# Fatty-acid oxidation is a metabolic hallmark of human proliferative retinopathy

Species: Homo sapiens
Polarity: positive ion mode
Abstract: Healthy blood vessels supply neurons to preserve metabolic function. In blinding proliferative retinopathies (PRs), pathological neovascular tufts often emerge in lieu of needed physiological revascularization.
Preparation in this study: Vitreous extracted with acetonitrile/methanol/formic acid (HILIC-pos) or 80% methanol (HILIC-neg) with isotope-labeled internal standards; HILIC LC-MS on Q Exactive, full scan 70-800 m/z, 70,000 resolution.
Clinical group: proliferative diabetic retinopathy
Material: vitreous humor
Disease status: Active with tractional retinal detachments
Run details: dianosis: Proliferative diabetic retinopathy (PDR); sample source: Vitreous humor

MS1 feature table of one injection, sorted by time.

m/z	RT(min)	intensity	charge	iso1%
265.253	1.74	1.5e5	-	-
540.447	1.74	1.5e5	-	-
528.223	1.74	1.5e5	-	-
321.279	1.74	1.4e5	-	-
554.462	1.74	1.4e5	-	-
289.237	1.75	4.1e5	-	-
271.227	1.75	3.0e5	-	-
436.327	1.75	2.9e5	-	-
353.138	1.75	2.8e5	-	-
339.289	1.75	2.7e5	-	-
294.206	1.75	2.1e5	-	-
505.183	1.75	1.8e5	-	-
414.227	1.75	1.8e5	-	-
295.263	1.75	1.7e5	-	-
309.279	1.75	1.6e5	-	-
297.058	1.75	1.5e5	-	-
379.320	1.75	1.5e5	-	-
116.053	1.76	1.2e6	-	-
321.166	1.76	1.1e6	1	13
378.212	1.76	5.6e5	-	-
253.216	1.76	4.3e5	-	-
156.138	1.76	2.7e5	-	-
207.174	1.76	2.7e5	-	-
263.237	1.76	2.5e5	-	-
88.021	1.76	1.9e5	-	-
526.431	1.76	1.7e5	-	-
157.122	1.76	1.5e5	-	-
531.408	1.77	2.1e6	1	33
442.171	1.77	1.4e6	1	20
123.079	1.77	1.0e6	1	9
446.238	1.77	6.6e5	1	18
504.280	1.77	4.8e5	1	33
279.232	1.77	4.8e5	-	-
327.078	1.77	4.6e5	-	-
273.185	1.77	4.4e5	1	21
309.242	1.77	2.9e5	-	-
734.276	1.77	2.8e5	1	48
425.144	1.77	2.7e5	-	-
307.227	1.77	2.4e5	-	-
337.274	1.77	2.1e5	-	-
307.263	1.77	2.0e5	-	-
235.206	1.77	2.0e5	-	-
254.211	1.77	1.8e5	-	-
305.247	1.77	1.8e5	-	-
277.180	1.77	1.7e5	-	-
327.253	1.77	1.6e5	-	-
269.247	1.78	1.3e6	1	18
297.242	1.78	7.0e5	1	18
578.260	1.78	6.4e5	1	29
281.102	1.78	6.1e5	-	-
149.060	1.78	5.5e5	-	-
151.148	1.78	3.7e5	-	-
355.284	1.78	3.1e5	-	-
255.232	1.78	3.1e5	-	-
267.232	1.78	2.5e5	-	-
110.071	1.78	2.2e5	-	-
83.085	1.78	2.1e5	-	-
303.232	1.78	1.8e5	-	-
325.274	1.78	1.7e5	-	-
367.284	1.78	1.6e5	-	-
370.150	1.78	1.5e5	-	-
149.020	1.78	1.5e5	-	-
353.269	1.78	1.4e5	-	-
295.227	1.78	1.1e6	1	23
167.034	1.78	6.6e5	-	-
341.196	1.78	6.4e5	-	-
362.217	1.78	4.8e5	-	-
614.244	1.78	4.8e5	1	33
241.216	1.78	4.0e5	-	-
273.221	1.78	3.2e5	-	-
137.132	1.78	3.0e5	-	-
105.033	1.78	2.5e5	-	-
325.237	1.78	2.5e5	-	-
287.237	1.78	2.1e5	-	-
261.112	1.78	1.9e5	-	-
293.247	1.78	1.8e5	-	-
223.206	1.78	1.7e5	-	-
193.195	1.78	1.4e5	-	-
413.217	1.79	1.8e6	1	21
430.243	1.79	5.3e5	1	19
289.216	1.79	4.8e5	1	25
502.264	1.79	4.2e5	1	29
263.128	1.79	3.8e5	-	-
277.216	1.79	3.7e5	-	-
165.164	1.79	2.3e5	-	-
291.232	1.79	2.2e5	-	-
597.218	1.79	2.0e5	-	-
177.055	1.79	2.0e5	-	-
183.174	1.79	1.8e5	-	-
205.195	1.79	1.5e5	-	-
383.279	1.79	1.5e5	-	-
225.091	1.79	1.5e5	-	-
502.243	1.80	1.5e6	1	28
435.295	1.80	8.6e5	1	25
313.237	1.80	6.2e5	1	24
270.279	1.80	4.4e5	-	-
194.118	1.80	4.2e5	-	-
330.264	1.80	4.1e5	-	-
239.200	1.80	3.2e5	-	-
317.196	1.80	2.6e5	-	-
271.206	1.80	2.6e5	-	-
361.237	1.80	2.1e5	-	-
213.185	1.80	2.0e5	-	-
315.195	1.80	1.6e5	-	-
369.263	1.80	1.6e5	-	-
485.238	1.80	1.6e5	-	-
299.222	1.80	1.5e5	-	-
311.258	1.80	1.5e5	-	-
227.200	1.81	8.7e5	1	17
324.196	1.81	4.9e5	-	-
435.201	1.81	4.0e5	1	28
191.179	1.81	3.7e5	-	-
283.079	1.81	3.6e5	-	-
251.200	1.81	3.2e5	-	-
473.251	1.81	2.9e5	-	-
457.277	1.81	2.6e5	-	-
283.227	1.81	2.1e5	-	-
492.223	1.81	1.8e5	-	-
287.201	1.81	1.5e5	-	-
267.195	1.82	1.2e6	1	18
322.180	1.82	1.0e6	1	28
180.102	1.82	5.9e5	-	-
255.195	1.82	3.9e5	-	-
265.216	1.82	3.4e5	-	-
285.206	1.82	2.9e5	-	-
281.211	1.82	2.9e5	-	-
221.190	1.82	2.8e5	-	-
225.185	1.82	2.8e5	-	-
346.222	1.82	2.3e5	-	-
341.232	1.82	1.8e5	-	-
294.155	1.82	1.6e5	-	-
302.233	1.82	1.6e5	-	-
236.222	1.82	1.5e5	-	-
189.164	1.82	1.5e5	-	-
275.237	1.82	1.5e5	-	-
219.195	1.83	8.6e5	-	-
209.190	1.83	3.6e5	-	-
568.428	1.83	3.3e5	1	37
269.211	1.83	3.0e5	-	-
311.222	1.83	2.7e5	-	-
322.186	1.83	2.6e5	-	-
309.206	1.83	2.6e5	-	-
115.039	1.83	2.4e5	-	-
351.253	1.83	2.4e5	-	-
293.211	1.83	2.2e5	-	-
323.258	1.83	2.0e5	-	-
316.212	1.83	2.0e5	-	-
553.186	1.83	2.0e5	-	-
432.259	1.83	1.9e5	-	-
323.222	1.83	1.7e5	-	-
284.141	1.83	1.4e5	-	-
334.186	1.84	1.4e6	1	15
478.205	1.84	6.4e5	1	29
227.091	1.84	6.4e5	-	-
299.113	1.84	5.5e5	-	-
327.008	1.84	4.5e5	-	-
449.149	1.84	4.0e5	-	-
197.154	1.84	2.6e5	-	-
353.123	1.84	2.5e5	-	-
263.201	1.84	1.9e5	-	-
319.227	1.84	1.6e5	-	-
166.086	1.84	1.6e5	-	-
252.997	1.84	1.5e5	-	-
177.164	1.84	1.5e5	-	-
388.233	1.84	1.4e5	-	-
388.160	1.85	6.5e5	-	-
329.005	1.85	3.9e5	-	-
371.134	1.85	3.3e5	-	-
302.196	1.85	3.0e5	-	-
311.185	1.85	2.8e5	-	-
257.175	1.85	2.1e5	-	-
413.305	1.85	2.1e5	-	-
279.195	1.85	1.7e5	-	-
253.180	1.85	7.3e5	1	19
223.169	1.85	4.6e5	-	-
271.190	1.85	4.2e5	-	-
299.185	1.85	3.4e5	-	-
288.180	1.85	2.9e5	-	-
283.190	1.85	2.8e5	-	-
265.180	1.85	2.7e5	-	-
376.196	1.85	2.6e5	-	-
243.159	1.85	2.4e5	-	-
418.243	1.85	2.3e5	-	-
327.216	1.85	2.3e5	-	-
167.143	1.85	2.2e5	-	-
251.000	1.85	2.1e5	-	-
241.180	1.85	2.1e5	-	-
297.206	1.85	2.0e5	-	-
141.127	1.85	1.9e5	-	-
436.254	1.85	1.8e5	-	-
300.180	1.85	1.4e5	-	-
122.096	1.85	1.4e5	-	-
277.143	1.85	1.4e5	-	-
357.227	1.85	1.4e5	-	-
99.044	1.86	1.1e6	-	-
239.164	1.86	5.0e5	-	-
140.011	1.86	4.8e5	-	-
301.164	1.86	4.0e5	-	-
265.104	1.86	3.7e5	-	-
336.202	1.86	3.6e5	-	-
